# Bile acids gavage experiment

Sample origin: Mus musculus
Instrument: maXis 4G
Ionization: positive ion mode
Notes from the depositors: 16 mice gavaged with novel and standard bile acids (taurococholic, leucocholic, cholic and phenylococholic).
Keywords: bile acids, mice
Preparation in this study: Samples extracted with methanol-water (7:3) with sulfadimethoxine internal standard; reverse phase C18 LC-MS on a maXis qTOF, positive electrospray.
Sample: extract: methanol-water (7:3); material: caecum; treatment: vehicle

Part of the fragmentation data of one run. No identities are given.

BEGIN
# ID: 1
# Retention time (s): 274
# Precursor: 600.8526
|Ion m/z|I(rel)|
|---|---|
|244.091|100|
|329.181|59|
|311.167|54|
|547.324|49|
|187.072|44|
|357.174|42|
|428.213|34|
|341.170|33|
|278.150|31|
|391.236|28|
|263.136|27|
|313.178|27|
|159.075|25|
|400.219|24|
|143.117|20|
|286.138|19|
|339.165|19|
|270.180|18|
|147.112|17|
|355.231|15|
|242.150|15|
|171.111|15|
|488.240|14|
|355.267|14|
|86.098|13|
|185.127|13|
|541.300|13|
|410.197|12|
|401.218|12|
|141.068|12|
|548.332|11|
|490.305|10|
|454.303|10|
|383.190|10|
|258.140|8|
|312.169|8|
END

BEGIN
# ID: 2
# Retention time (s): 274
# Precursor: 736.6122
|Ion m/z|I(rel)|
|---|---|
|399.257|100|
|512.346|22|
|400.262|17|
|607.412|15|
|120.082|14|
|632.383|12|
|159.094|12|
|215.134|12|
|166.088|11|
|263.138|11|
|279.135|9|
|227.175|9|
|185.162|8|
|187.105|8|
|199.172|8|
|245.070|8|
|223.110|8|
|446.187|8|
|572.281|7|
|633.320|7|
|643.331|7|
|315.166|7|
|608.421|7|
|523.291|7|
|226.119|7|
|279.168|7|
|370.239|7|
|268.169|7|
|593.331|6|
|263.108|6|
|210.109|6|
|307.126|6|
|245.180|6|
|616.200|6|
|579.400|6|
|721.372|6|
END

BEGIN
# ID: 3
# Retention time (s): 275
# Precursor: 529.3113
|Ion m/z|I(rel)|
|---|---|
|199.181|100|
|303.111|57|
|326.182|44|
|172.073|42|
|86.097|39|
|416.194|32|
|227.175|25|
|520.262|21|
|185.166|19|
|251.149|18|
|200.184|16|
|275.118|16|
|450.290|15|
|110.069|12|
|314.134|12|
|213.160|12|
|340.198|11|
|463.236|11|
|285.157|11|
|195.085|11|
|245.128|11|
|332.146|11|
|371.168|10|
|308.169|10|
|446.233|9|
|485.229|9|
|445.231|8|
|223.155|8|
|457.281|8|
|120.083|8|
|293.207|8|
|286.083|7|
|407.239|7|
|521.258|7|
|217.135|7|
|304.113|7|
END

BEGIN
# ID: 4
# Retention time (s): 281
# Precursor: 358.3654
|Ion m/z|I(rel)|
|---|---|
|358.366|100|
|202.215|35|
|184.205|11|
|203.221|6|
|200.200|4|
|107.086|3|
|95.088|3|
|185.207|2|
|254.202|2|
|185.135|1|
|172.076|1|
|121.101|1|
|109.053|1|
|119.088|1|
|91.054|1|
|193.004|1|
|269.138|1|
|143.082|1|
|229.119|1|
|147.110|1|
|197.060|1|
|83.084|1|
END

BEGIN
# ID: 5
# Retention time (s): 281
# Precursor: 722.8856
|Ion m/z|I(rel)|
|---|---|
|300.157|100|
|187.071|79|
|573.815|40|
|272.158|32|
|573.314|28|
|722.896|24|
|260.196|19|
|254.147|18|
|375.222|17|
|169.093|15|
|282.146|13|
|301.159|13|
|147.113|12|
|244.132|12|
|213.115|11|
|175.118|11|
|450.231|11|
|413.173|10|
|255.151|10|
|104.054|10|
|303.166|10|
|170.102|9|
|397.213|9|
|169.060|9|
|574.309|9|
|331.236|9|
|86.096|8|
|102.059|8|
|464.201|8|
|591.319|8|
|593.358|8|
|351.212|8|
|245.135|7|
|560.220|7|
|581.314|7|
|373.152|7|
END

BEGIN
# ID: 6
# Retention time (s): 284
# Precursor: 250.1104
|Ion m/z|I(rel)|
|---|---|
|134.045|100|
|182.049|52|
|165.023|25|
|152.054|15|
|107.035|14|
|167.025|13|
|150.003|12|
|108.040|11|
|184.051|9|
|183.051|7|
|120.077|7|
|165.047|7|
|203.065|7|
|133.978|6|
|105.073|6|
|196.038|5|
|160.080|5|
|182.106|5|
END

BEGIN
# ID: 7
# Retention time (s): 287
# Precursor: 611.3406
|Ion m/z|I(rel)|
|---|---|
|180.102|100|
|181.103|20|
|303.165|19|
|86.098|12|
|182.080|7|
|185.132|7|
|258.105|6|
|305.181|6|
|145.102|5|
|229.151|5|
|304.177|5|
|531.246|5|
|190.121|5|
|278.131|5|
|230.135|4|
|484.244|4|
|287.134|4|
|340.195|4|
|315.099|4|
|504.268|4|
|267.105|4|
|165.134|4|
|297.150|4|
|126.091|4|
|291.172|4|
|462.266|4|
|224.169|4|
|536.190|4|
|396.238|4|
|233.156|4|
|215.137|3|
|289.158|3|
|130.063|3|
|467.237|3|
|201.121|3|
|211.139|3|
END

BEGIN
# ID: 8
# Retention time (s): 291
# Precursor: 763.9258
|Ion m/z|I(rel)|
|---|---|
|413.237|100|
|300.152|99|
|526.322|71|
|229.120|56|
|639.405|45|
|472.270|30|
|587.301|28|
|355.248|28|
|301.156|19|
|700.384|18|
|276.157|18|
|640.413|15|
|414.243|15|
|385.243|14|
|527.328|14|
|298.209|13|
|201.121|13|
|473.280|13|
|498.325|13|
|588.308|12|
|696.431|11|
|147.114|10|
|356.251|10|
|528.324|8|
|175.119|8|
|227.176|7|
|763.930|7|
|701.392|6|
|472.212|6|
|302.160|6|
|184.079|6|
|258.146|5|
|471.261|5|
|342.195|5|
|185.127|5|
|473.235|5|
END

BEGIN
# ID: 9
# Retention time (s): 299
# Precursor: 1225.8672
|Ion m/z|I(rel)|
|---|---|
|817.580|100|
|818.584|51|
|373.271|27|
|391.281|23|
|819.588|15|
|409.291|11|
|355.260|8|
|374.274|7|
|392.285|6|
END

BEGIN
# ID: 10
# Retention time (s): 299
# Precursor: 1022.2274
|Ion m/z|I(rel)|
|---|---|
|373.271|100|
|391.282|61|
|817.581|47|
|355.261|35|
|374.275|30|
|818.585|28|
|409.292|20|
|392.286|13|
|356.265|8|
|819.585|7|
|375.276|5|
|410.296|4|
|393.286|3|
END

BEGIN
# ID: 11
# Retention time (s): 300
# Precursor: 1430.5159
|Ion m/z|I(rel)|
|---|---|
|817.583|100|
|818.585|47|
|819.585|15|
|373.272|10|
|391.281|8|
|355.264|6|
|820.597|4|
|1225.866|4|
|374.274|3|
|409.290|3|
END

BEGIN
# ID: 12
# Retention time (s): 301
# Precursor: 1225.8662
|Ion m/z|I(rel)|
|---|---|
|817.581|100|
|818.584|53|
|373.271|45|
|391.282|36|
|374.275|15|
|409.290|15|
|355.261|15|
|819.592|13|
|392.284|8|
|410.293|6|
|799.573|6|
|407.280|4|
|356.266|4|
|375.277|3|
END

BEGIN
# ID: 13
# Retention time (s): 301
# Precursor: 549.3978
|Ion m/z|I(rel)|
|---|---|
|549.397|100|
|444.192|13|
|175.117|12|
|86.095|9|
|394.161|7|
|463.214|6|
|321.253|6|
|213.161|6|
|408.178|6|
|414.181|6|
|427.188|6|
|187.146|6|
|342.120|6|
|396.174|6|
|532.377|6|
|141.050|5|
|95.087|5|
|415.319|5|
|116.077|5|
|412.166|5|
|258.074|5|
|415.228|5|
|106.072|5|
|411.159|5|
|140.070|5|
|496.341|4|
|465.226|4|
|137.055|4|
|363.155|4|
|397.314|4|
|88.025|4|
|203.028|4|
|224.163|4|
|258.034|4|
|497.360|4|
|161.132|4|
END

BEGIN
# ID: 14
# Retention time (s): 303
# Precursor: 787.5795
|Ion m/z|I(rel)|
|---|---|
|379.292|100|
|361.283|51|
|380.294|22|
|362.288|13|
|344.261|7|
|373.273|4|
|355.265|4|
|356.252|3|
END

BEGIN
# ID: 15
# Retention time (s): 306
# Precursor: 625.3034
|Ion m/z|I(rel)|
|---|---|
|622.028|100|
|623.032|29|
|273.159|14|
|291.170|14|
|375.131|13|
|500.210|13|
|275.174|12|
|166.084|12|
|148.074|11|
|333.128|11|
|335.139|11|
|498.207|10|
|374.132|10|
|150.091|9|
|293.178|9|
|289.139|8|
|540.002|7|
|210.058|7|
|208.042|6|
|477.991|6|
|501.221|5|
|274.164|5|
|625.306|5|
|164.052|5|
|167.089|4|
|180.048|4|
|301.098|4|
|336.135|4|
|376.133|4|
|455.985|4|
|292.174|4|
|499.218|3|
|393.969|3|
|290.146|3|
|499.203|3|
|275.135|3|
END

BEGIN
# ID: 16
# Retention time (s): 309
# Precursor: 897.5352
|Ion m/z|I(rel)|
|---|---|
|373.270|100|
|355.260|57|
|374.277|23|
|356.264|16|
|391.280|11|
|375.282|5|
|375.219|4|
|337.264|3|
END

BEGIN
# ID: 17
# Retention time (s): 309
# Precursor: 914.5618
|Ion m/z|I(rel)|
|---|---|
|373.271|100|
|408.309|63|
|374.277|40|
|355.259|28|
|409.310|24|
|391.281|22|
|506.269|16|
|356.262|13|
|852.470|9|
|392.296|7|
|310.164|6|
|393.284|6|
|504.245|6|
|426.342|6|
|120.076|6|
|353.243|6|
|870.485|6|
|816.472|5|
|427.327|5|
|508.241|5|
|871.494|5|
|304.721|5|
|507.273|5|
|239.170|5|
|511.326|4|
|414.224|4|
|424.308|4|
|460.217|4|
|389.274|4|
|457.299|4|
|247.175|4|
|263.132|4|
|299.173|4|
|472.327|4|
|508.273|4|
|894.583|4|
END

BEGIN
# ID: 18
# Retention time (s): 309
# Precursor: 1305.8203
|Ion m/z|I(rel)|
|---|---|
|897.537|100|
|799.575|48|
|373.273|45|
|898.544|37|
|391.282|27|
|817.589|24|
|800.586|22|
|899.554|20|
|818.589|13|
|392.288|12|
|374.273|11|
|801.580|9|
|895.531|9|
|819.590|7|
|487.306|6|
|426.313|6|
|900.536|5|
|355.257|5|
|840.564|5|
|375.278|4|
|896.554|4|
|897.462|4|
|839.564|4|
|474.179|3|
|781.577|3|
|797.368|3|
|432.281|3|
|484.278|3|
END

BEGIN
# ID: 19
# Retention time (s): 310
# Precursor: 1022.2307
|Ion m/z|I(rel)|
|---|---|
|391.283|100|
|817.581|66|
|373.272|46|
|818.584|36|
|392.285|27|
|374.275|12|
|819.587|10|
|355.262|10|
|393.286|5|
END

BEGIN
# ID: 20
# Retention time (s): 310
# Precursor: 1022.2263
|Ion m/z|I(rel)|
|---|---|
|391.282|100|
|817.583|58|
|373.272|49|
|818.586|30|
|392.285|27|
|374.276|15|
|355.260|11|
|819.591|9|
|393.289|4|
END

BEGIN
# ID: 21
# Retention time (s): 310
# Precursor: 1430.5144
|Ion m/z|I(rel)|
|---|---|
|817.582|100|
|818.586|58|
|819.588|17|
|391.283|9|
|373.273|4|
|820.589|3|
END

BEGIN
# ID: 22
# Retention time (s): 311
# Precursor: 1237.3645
|Ion m/z|I(rel)|
|---|---|
|817.584|100|
|391.281|80|
|839.558|75|
|818.584|70|
|426.320|69|
|431.273|43|
|840.563|39|
|373.276|29|
|432.272|19|
|392.285|18|
|427.321|18|
|819.586|14|
|374.273|10|
|841.586|9|
|355.254|8|
|834.620|7|
|424.302|5|
|1138.949|5|
|839.472|5|
|319.191|4|
|817.463|4|
|820.595|4|
|390.164|4|
|1106.820|4|
|828.352|4|
|1163.775|4|
|813.565|4|
|294.097|3|
|843.582|3|
|375.294|3|
|378.221|3|
END

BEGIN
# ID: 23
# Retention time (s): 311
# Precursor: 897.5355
|Ion m/z|I(rel)|
|---|---|
|373.271|100|
|355.260|66|
|374.274|28|
|356.265|19|
|391.282|9|
|375.285|5|
|392.287|4|
|337.257|4|
|487.301|4|
|185.095|3|
END

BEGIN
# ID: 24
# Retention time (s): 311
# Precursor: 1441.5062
|Ion m/z|I(rel)|
|---|---|
|817.584|100|
|818.583|85|
|426.317|74|
|839.566|48|
|840.564|37|
|427.324|22|
|841.573|19|
|835.610|19|
|819.584|14|
|391.287|13|
|834.613|12|
|373.271|12|
|428.322|11|
|820.583|11|
|1436.136|7|
|431.277|7|
|1305.665|7|
|371.264|7|
|1225.880|7|
|815.563|7|
|1229.424|6|
|830.327|6|
|800.573|5|
|675.258|5|
|355.262|5|
|411.173|5|
|1303.358|5|
|376.217|5|
|476.321|5|
END

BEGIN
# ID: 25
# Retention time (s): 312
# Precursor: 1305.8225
|Ion m/z|I(rel)|
|---|---|
|373.272|100|
|391.285|41|
|799.567|24|
|374.276|18|
|800.561|15|
|898.536|14|
|392.282|12|
|355.261|11|
|897.532|8|
|817.583|8|
|431.287|7|
|862.529|6|
|1264.985|5|
|813.443|5|
|489.244|5|
|373.215|5|
|818.563|5|
|489.306|4|
|1167.744|4|
|209.097|4|
|356.256|4|
|782.565|4|
|819.591|3|
|1284.255|3|
|393.285|3|
|1301.116|3|
|1090.189|3|
|1293.320|3|
|487.250|3|
|426.323|3|
END

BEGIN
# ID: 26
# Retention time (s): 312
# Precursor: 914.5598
|Ion m/z|I(rel)|
|---|---|
|373.271|100|
|408.305|34|
|355.260|29|
|374.274|17|
|391.280|12|
|413.264|10|
|506.278|10|
|392.282|8|
|356.263|7|
|409.308|7|
|375.283|7|
|426.314|6|
|244.097|5|
|431.271|5|
|199.075|4|
|304.188|4|
|507.283|4|
|253.107|4|
|245.187|4|
|509.333|4|
|251.095|3|
|120.083|3|
|507.153|3|
|394.222|3|
|408.245|3|
END

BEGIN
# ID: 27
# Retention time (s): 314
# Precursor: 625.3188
|Ion m/z|I(rel)|
|---|---|
|622.026|100|
|623.030|40|
|540.013|16|
|477.987|10|
|558.014|7|
|475.978|5|
|393.974|5|
|177.055|4|
|415.965|4|
|289.940|4|
|541.011|4|
|414.181|4|
|413.979|4|
|331.948|4|
|311.944|3|
|482.228|3|
END

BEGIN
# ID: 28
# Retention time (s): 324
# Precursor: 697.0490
|Ion m/z|I(rel)|
|---|---|
|488.257|100|
|559.292|58|
|242.149|46|
|355.232|29|
|243.129|28|
|673.361|26|
|143.081|25|
|560.297|25|
|489.263|21|
|672.376|20|
|431.224|20|
|215.140|18|
|647.339|18|
|484.272|15|
|175.119|14|
|102.052|14|
|197.127|12|
|657.358|12|
|293.112|12|
|371.195|11|
|246.155|11|
|413.250|10|
|694.330|9|
|198.131|9|
|271.168|9|
|372.191|8|
|201.119|8|
|310.218|8|
|352.117|8|
|201.087|8|
|303.159|8|
|213.166|8|
|385.206|8|
|185.160|8|
|291.120|8|
|343.217|8|
END

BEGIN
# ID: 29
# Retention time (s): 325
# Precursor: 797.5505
|Ion m/z|I(rel)|
|---|---|
|355.260|100|
|373.272|52|
|356.277|19|
|374.272|19|
|389.265|17|
|159.094|11|
|353.233|11|
|385.217|10|
|371.260|9|
|391.190|9|
|337.250|9|
|224.139|8|
|288.141|8|
|367.233|8|
|431.271|8|
|390.283|8|
|423.199|7|
|173.090|7|
|187.084|7|
|383.232|7|
|227.175|7|
|449.292|7|
|387.214|7|
|256.097|7|
|373.228|6|
|177.051|6|
|343.268|6|
|149.064|6|
|247.181|6|
|257.155|5|
|429.226|5|
|285.136|5|
|419.126|5|
|446.270|5|
|451.149|5|
|595.295|5|
END

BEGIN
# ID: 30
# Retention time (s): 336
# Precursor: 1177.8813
|Ion m/z|I(rel)|
|---|---|
|357.277|100|
|358.277|20|
|375.289|15|
|376.295|8|
|785.599|7|
|1090.573|4|
|415.274|3|
|357.193|3|
END

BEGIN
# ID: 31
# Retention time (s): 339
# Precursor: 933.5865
|Ion m/z|I(rel)|
|---|---|
|617.328|100|
|618.331|52|
|313.148|27|
|619.340|22|
|615.312|17|
|616.311|13|
|315.168|9|
|325.152|8|
|208.062|5|
|316.186|4|
|617.232|4|
|199.180|4|
|620.329|4|
|86.097|3|
|621.388|3|
|252.128|3|
|366.144|3|
|215.094|3|
END

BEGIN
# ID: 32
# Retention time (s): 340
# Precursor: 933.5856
|Ion m/z|I(rel)|
|---|---|
|617.331|100|
|615.316|68|
|619.345|32|
|618.328|26|
|616.320|22|
|313.150|20|
|620.341|16|
|325.152|14|
|315.164|12|
|208.064|9|
|315.149|9|
|120.083|8|
|615.257|8|
|327.159|7|
|229.162|7|
|233.157|7|
|521.179|6|
|431.197|6|
|231.099|6|
|342.183|6|
|443.301|6|
|224.098|5|
|229.110|5|
|305.220|5|
|209.076|5|
|395.148|5|
|427.256|5|
|621.350|5|
|843.463|5|
|168.062|5|
|149.088|5|
|625.326|5|
|291.244|5|
|923.897|5|
|272.110|5|
|130.062|5|
END

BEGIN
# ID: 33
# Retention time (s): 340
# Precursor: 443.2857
|Ion m/z|I(rel)|
|---|---|
|443.286|100|
|147.116|9|
|339.253|9|
|123.084|8|
|109.107|8|
|117.069|7|
|301.224|7|
|86.097|7|
|255.208|7|
|97.100|6|
|355.260|6|
|367.235|6|
|275.192|6|
|116.078|6|
|144.104|6|
|122.096|6|
|191.108|6|
|203.139|6|
|185.059|6|
|235.102|6|
|153.111|5|
|332.154|5|
|156.099|5|
|190.135|5|
|251.167|5|
|161.136|5|
|286.164|5|
END

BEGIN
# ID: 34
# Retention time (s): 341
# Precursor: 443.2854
|Ion m/z|I(rel)|
|---|---|
|443.287|100|
|121.103|10|
|145.102|8|
|131.086|7|
|107.086|7|
|153.097|7|
|369.276|7|
|119.081|7|
|187.141|7|
|85.029|6|
|133.101|6|
|203.078|6|
|213.166|6|
|177.128|6|
|242.190|6|
|263.162|5|
|252.193|5|
|132.084|5|
|123.002|5|
|109.102|5|
|115.080|5|
|135.117|5|
|159.095|4|
|186.138|4|
|147.115|4|
|161.131|4|
|150.106|4|
|176.110|4|
|176.988|4|
|425.278|4|
|245.162|4|
|172.108|4|
|268.971|4|
|296.128|4|
|175.106|4|
|428.332|4|
END

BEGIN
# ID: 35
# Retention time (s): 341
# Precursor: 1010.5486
|Ion m/z|I(rel)|
|---|---|
|617.327|100|
|618.329|51|
|615.310|46|
|619.335|30|
|620.340|24|
|616.315|23|
|618.246|8|
|224.055|7|
|415.284|6|
|621.316|6|
|970.272|5|
|616.190|5|
|616.250|4|
|1010.553|4|
|767.384|4|
|621.923|4|
|227.101|4|
|384.246|4|
|962.863|4|
|820.395|4|
|337.153|3|
|598.306|3|
|356.195|3|
|578.304|3|
|851.364|3|
|759.109|3|
|414.261|3|
|599.363|3|
|171.082|3|
|402.312|3|
|617.230|3|
|177.047|3|
|555.253|3|
|434.227|3|
|504.305|3|
|871.466|3|
END

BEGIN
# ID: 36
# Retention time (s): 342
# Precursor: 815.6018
|Ion m/z|I(rel)|
|---|---|
|357.276|100|
|369.276|68|
|387.286|62|
|373.272|46|
|355.262|39|
|391.280|30|
|358.281|30|
|337.252|26|
|327.269|25|
|374.274|22|
|370.280|21|
|388.287|14|
|356.260|14|
|375.282|12|
|413.264|11|
|309.259|9|
|389.282|8|
|222.152|6|
|359.279|5|
|371.269|5|
|339.276|5|
|197.129|5|
|115.077|5|
|247.170|5|
|235.170|5|
|392.288|5|
|215.178|4|
|102.058|4|
|357.218|4|
|328.258|4|
|319.242|4|
|321.261|4|
|221.152|4|
|195.140|3|
|213.162|3|
|219.176|3|
END

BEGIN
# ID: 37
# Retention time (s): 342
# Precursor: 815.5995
|Ion m/z|I(rel)|
|---|---|
|357.277|100|
|369.279|88|
|373.274|69|
|387.289|48|
|391.281|41|
|413.268|40|
|355.260|34|
|388.292|24|
|337.253|22|
|358.282|20|
|389.266|17|
|370.283|16|
|356.258|13|
|327.263|12|
|392.285|12|
|221.150|11|
|309.250|11|
|374.265|11|
|159.092|9|
|327.230|9|
|429.238|8|
|195.113|8|
|375.278|8|
|159.121|8|
|371.256|8|
|390.264|8|
|407.278|8|
|749.929|7|
|227.143|7|
|196.139|7|
|376.286|7|
|353.250|7|
|405.299|7|
|359.293|6|
|392.232|6|
|147.115|6|
END

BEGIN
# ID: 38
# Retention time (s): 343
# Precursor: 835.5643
|Ion m/z|I(rel)|
|---|---|
|413.262|100|
|445.291|22|
|414.270|17|
|443.287|14|
|415.283|13|
|411.247|10|
|444.291|7|
|443.218|7|
|447.299|6|
|413.220|5|
|199.180|5|
|446.288|5|
|373.263|4|
|429.198|4|
|391.286|4|
|416.285|4|
|428.311|3|
|389.260|3|
|515.707|3|
END

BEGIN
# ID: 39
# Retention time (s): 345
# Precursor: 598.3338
|Ion m/z|I(rel)|
|---|---|
|162.055|100|
|208.058|69|
|180.100|61|
|190.051|56|
|355.263|11|
|462.267|10|
|303.171|9|
|304.164|7|
|124.076|7|
|462.242|6|
|134.057|6|
|345.175|5|
|337.251|5|
|209.070|5|
|319.249|5|
|144.047|5|
|341.127|5|
|181.116|5|
|227.181|4|
|182.105|4|
|181.099|4|
|191.056|4|
|281.185|4|
|158.035|4|
|242.185|4|
|185.124|4|
|80.052|3|
|163.059|3|
|320.228|3|
|188.068|3|
|229.151|3|
|209.129|3|
|192.064|3|
|145.100|3|
|175.152|3|
|189.117|3|
END

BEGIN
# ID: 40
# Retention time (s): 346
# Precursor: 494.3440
|Ion m/z|I(rel)|
|---|---|
|333.242|100|
|123.044|80|
|494.345|75|
|85.030|35|
|334.242|24|
|305.247|19|
|435.273|14|
|144.101|13|
|124.046|6|
|306.246|6|
|163.074|6|
|137.062|6|
|436.283|5|
|335.241|5|
|145.104|4|
|111.045|4|
|149.059|4|
|95.083|3|
END
